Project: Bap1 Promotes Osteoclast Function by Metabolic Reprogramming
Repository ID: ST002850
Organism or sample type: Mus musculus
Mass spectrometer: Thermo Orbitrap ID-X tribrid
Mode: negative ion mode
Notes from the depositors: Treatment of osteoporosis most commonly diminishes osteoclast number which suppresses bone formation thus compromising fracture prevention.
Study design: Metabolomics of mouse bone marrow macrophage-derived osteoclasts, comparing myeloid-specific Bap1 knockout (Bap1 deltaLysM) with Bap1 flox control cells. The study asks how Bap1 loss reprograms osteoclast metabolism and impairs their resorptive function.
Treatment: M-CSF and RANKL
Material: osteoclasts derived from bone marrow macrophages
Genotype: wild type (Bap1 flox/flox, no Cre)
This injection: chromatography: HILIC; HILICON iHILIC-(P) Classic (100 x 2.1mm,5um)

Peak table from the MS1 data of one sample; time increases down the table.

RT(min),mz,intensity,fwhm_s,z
5.19,514.914,4.9e3,14,-
5.19,158.925,4.3e3,10,-
5.19,110.991,4.2e3,16,-
5.19,283.944,3.9e3,17,-
5.19,110.995,3.2e3,16,-
5.19,458.264,2.3e3,16,-
5.19,110.958,2.2e3,14,-
5.22,264.934,3.3e4,19,-
5.22,158.046,2.8e4,11,-
5.22,318.077,2.2e4,12,1
5.22,114.936,1.4e4,36,-
5.22,158.535,7.2e3,7,-
5.22,531.312,4.9e3,10,-
5.22,288.049,4.6e3,12,-
5.22,454.203,4.2e3,9,-
5.22,492.892,2.9e3,10,-
5.22,315.029,1.5e3,9,-
5.22,284.949,1.5e3,17,-
5.25,112.989,2.9e4,14,-
5.25,316.532,2.7e4,11,2
5.25,110.988,2.7e4,19,-
5.25,634.065,1.3e4,11,-
5.25,634.074,1.1e4,12,-
5.25,346.056,1.0e4,9,-
5.25,102.056,8.5e3,18,-
5.25,531.318,6.4e3,11,-
5.25,370.174,5.5e3,7,-
5.25,78.962,4.9e3,16,-
5.25,279.234,4.8e3,19,-
5.25,605.606,4.4e3,9,3
5.25,436.896,3.9e3,9,-
5.25,398.180,3.3e3,7,-
5.25,454.452,3.3e3,9,-
5.28,286.189,2.9e4,12,1
5.28,159.030,1.3e4,11,-
5.28,746.069,7.1e3,7,-
5.28,335.093,4.7e3,14,-
5.28,194.968,4.1e3,11,-
5.28,241.012,4.0e3,9,-
5.28,315.204,3.7e3,12,-
5.28,648.283,2.4e3,7,-
5.28,108.046,2.3e3,11,-
5.28,307.044,2.3e3,7,-
5.28,96.960,2.3e3,12,-
5.28,105.936,1.8e3,11,-
5.31,439.937,2.0e4,9,2
5.31,586.919,1.2e4,9,1
5.31,266.940,8.7e3,7,-
5.31,351.070,7.1e3,9,-
5.31,522.257,5.8e3,7,-
5.31,412.256,4.4e3,9,-
5.31,162.045,3.3e3,11,-
5.31,469.733,3.1e3,7,-
5.31,170.952,3.0e3,17,-
5.31,93.019,2.7e3,14,-
5.31,246.018,2.5e3,12,-
5.31,154.087,2.3e3,7,-
5.31,132.020,2.1e3,14,-
5.31,242.176,1.7e3,9,-
5.31,76.971,1.5e3,7,-
5.34,130.087,3.9e4,31,-
5.34,355.234,3.1e4,12,1
5.34,291.049,2.0e4,7,-
5.34,329.219,1.9e4,7,-
5.34,91.030,1.9e4,21,-
5.34,586.913,1.5e4,7,1
5.34,96.977,1.3e4,19,-
5.34,400.255,1.2e4,12,1
5.34,357.226,1.2e4,12,-
5.34,440.188,1.1e4,11,2
5.34,587.586,9.8e3,9,-
5.34,234.044,7.4e3,11,-
5.34,190.018,6.6e3,7,-
5.34,143.556,6.3e3,7,-
5.34,881.370,5.6e3,9,-
5.34,386.241,4.5e3,12,-
5.34,68.014,3.9e3,12,-
5.34,369.087,3.7e3,7,-
5.34,140.035,2.1e3,7,-
5.34,103.015,1.5e3,12,-
5.37,373.191,3.2e4,9,-
5.37,79.957,2.8e4,9,-
5.37,112.052,2.6e4,23,-
5.37,400.258,1.9e4,9,1
5.37,179.056,1.5e4,9,-
5.37,331.072,1.0e4,9,-
5.37,416.253,9.7e3,11,-
5.37,880.885,8.1e3,9,-
5.37,413.136,6.7e3,7,-
5.37,185.057,6.1e3,5,-
5.37,194.906,5.3e3,7,-
5.37,379.197,5.1e3,14,-
5.37,643.382,3.8e3,11,-
5.37,157.050,3.5e3,33,-
5.37,442.267,2.8e3,9,-
5.37,414.247,2.6e3,14,-
5.37,127.040,2.4e3,11,-
5.37,142.041,2.1e3,7,-
5.37,117.929,2.1e3,11,-
5.37,155.071,1.9e3,11,-
